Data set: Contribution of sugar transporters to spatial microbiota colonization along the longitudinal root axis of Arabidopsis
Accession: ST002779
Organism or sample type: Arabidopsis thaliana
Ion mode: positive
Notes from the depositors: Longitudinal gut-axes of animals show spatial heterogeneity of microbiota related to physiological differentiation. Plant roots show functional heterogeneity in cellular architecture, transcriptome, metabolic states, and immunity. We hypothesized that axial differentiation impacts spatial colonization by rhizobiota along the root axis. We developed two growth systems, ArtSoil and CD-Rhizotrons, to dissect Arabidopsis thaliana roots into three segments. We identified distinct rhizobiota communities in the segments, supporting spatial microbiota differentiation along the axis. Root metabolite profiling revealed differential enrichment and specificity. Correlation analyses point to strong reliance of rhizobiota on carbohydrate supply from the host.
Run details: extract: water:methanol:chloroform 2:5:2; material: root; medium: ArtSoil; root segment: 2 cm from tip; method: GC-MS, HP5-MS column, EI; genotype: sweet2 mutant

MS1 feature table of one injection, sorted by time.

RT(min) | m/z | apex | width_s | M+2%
21.99 | 319.1 | 4.9e3 | 2 | -
21.99 | 293.1 | 4.2e3 | 2 | -
21.99 | 219.1 | 4.0e3 | 2 | -
21.99 | 243.1 | 3.4e3 | 2 | -
21.99 | 231.1 | 3.3e3 | 2 | -
21.99 | 189.0 | 3.2e3 | 2 | -
21.99 | 271.0 | 3.0e3 | 2 | -
21.99 | 306.1 | 2.4e3 | 2 | -
21.99 | 307.1 | 1.8e3 | 2 | -
21.99 | 361.1 | 8.9e3 | 2 | 17
21.99 | 103.0 | 7.5e3 | 2 | -
21.99 | 433.2 | 6.9e3 | 2 | 23
21.99 | 318.1 | 6.7e3 | 2 | -
21.99 | 305.1 | 6.1e3 | 2 | -
21.99 | 332.1 | 2.4e3 | 3 | -
21.99 | 320.1 | 2.2e3 | 2 | 13
21.99 | 344.1 | 1.8e3 | 2 | -
21.99 | 130.0 | 1.8e3 | 3 | -
21.99 | 143.0 | 1.8e3 | 3 | -
21.99 | 266.0 | 1.7e3 | 2 | -
21.99 | 245.0 | 1.6e3 | 2 | -
22.00 | 265.0 | 5.0e3 | 3 | -
22.00 | 523.3 | 1.7e3 | 2 | -
22.12 | 156.0 | 1.7e3 | 18 | -
22.14 | 361.2 | 9.2e3 | 2 | -
22.14 | 103.0 | 5.3e3 | 3 | -
22.14 | 129.0 | 5.2e3 | 2 | -
22.14 | 243.0 | 3.5e3 | 2 | -
22.14 | 189.0 | 2.2e3 | 3 | -
22.15 | 354.2 | 1.5e4 | 2 | -
22.15 | 217.1 | 1.4e4 | 2 | -
22.15 | 169.0 | 4.4e3 | 2 | -
22.15 | 218.0 | 4.3e3 | 2 | -
22.15 | 271.0 | 4.3e3 | 1 | 17
22.15 | 268.0 | 4.0e3 | 2 | -
22.15 | 362.1 | 3.7e3 | 2 | -
22.15 | 450.2 | 3.3e3 | 2 | -
22.15 | 280.0 | 2.4e3 | 2 | -
22.15 | 363.1 | 1.8e3 | 2 | -
22.15 | 319.1 | 1.7e3 | 2 | -
22.15 | 451.2 | 1.7e3 | 2 | -
22.15 | 231.0 | 1.6e3 | 2 | -
22.15 | 325.0 | 6.3e3 | 2 | -
22.15 | 265.0 | 6.3e3 | 2 | -
22.15 | 339.0 | 5.0e3 | 2 | -
22.15 | 219.1 | 3.2e3 | 2 | -
22.15 | 248.9 | 3.1e3 | 15 | -
22.15 | 403.0 | 2.8e3 | 2 | -
22.15 | 340.0 | 2.6e3 | 2 | -
22.15 | 353.1 | 2.2e3 | 2 | -
22.15 | 203.0 | 2.1e3 | 2 | -
22.15 | 109.0 | 1.9e3 | 28 | -
22.15 | 235.0 | 1.9e3 | 2 | -
22.15 | 369.1 | 1.4e4 | 2 | 25
22.15 | 267.0 | 1.2e4 | 2 | -
22.15 | 327.0 | 1.0e4 | 2 | -
22.15 | 401.0 | 7.9e3 | 2 | -
22.15 | 505.1 | 7.5e3 | 2 | 14
22.15 | 131.0 | 5.6e3 | 3 | -
22.15 | 205.0 | 5.6e3 | 2 | -
22.15 | 279.0 | 4.9e3 | 2 | -
22.15 | 145.0 | 3.4e3 | 2 | -
22.15 | 475.0 | 2.5e3 | 2 | -
22.15 | 266.0 | 2.5e3 | 2 | -
22.15 | 461.0 | 2.5e3 | 2 | -
22.15 | 156.0 | 2.3e3 | 3 | -
22.15 | 413.0 | 1.8e3 | 2 | -
22.15 | 399.9 | 1.6e3 | 1 | -
22.16 | 415.0 | 7.5e3 | 2 | -
22.16 | 416.0 | 3.9e3 | 2 | -
22.16 | 402.0 | 3.5e3 | 2 | -
22.16 | 399.0 | 3.4e3 | 2 | -
22.16 | 206.1 | 3.1e3 | 2 | -
22.16 | 417.0 | 2.5e3 | 2 | 19
22.16 | 250.9 | 2.5e3 | 3 | -
22.16 | 489.1 | 2.5e3 | 2 | -
22.16 | 577.2 | 2.4e3 | 2 | -
22.16 | 87.0 | 2.0e3 | 3 | -
22.18 | 230.0 | 1.7e3 | 2 | -
22.19 | 559.2 | 1.7e3 | 2 | 29
22.19 | 315.0 | 3.4e3 | 2 | -
22.22 | 165.0 | 2.5e3 | 42 | -
22.22 | 257.1 | 1.6e3 | 3 | -
22.39 | 97.0 | 3.4e3 | 77 | -
22.39 | 165.0 | 2.1e3 | 15 | -
22.39 | 315.1 | 2.2e3 | 2 | -
22.55 | 222.0 | 2.1e3 | 2 | -
22.55 | 295.1 | 3.4e3 | 2 | -
22.55 | 369.1 | 2.2e3 | 2 | -
22.56 | 221.1 | 7.5e3 | 2 | -
22.67 | 105.0 | 2.8e3 | 4 | -
22.68 | 119.0 | 5.9e3 | 3 | -
22.68 | 134.0 | 4.3e3 | 2 | -
22.68 | 219.0 | 1.8e3 | 4 | -
22.75 | 264.0 | 1.8e3 | 1 | -
22.75 | 169.0 | 1.7e3 | 2 | -
22.75 | 361.1 | 3.5e3 | 1 | 18
22.80 | 156.0 | 1.9e3 | 12 | -
22.87 | 341.0 | 1.4e4 | 3 | -
22.87 | 268.0 | 3.0e3 | 3 | -
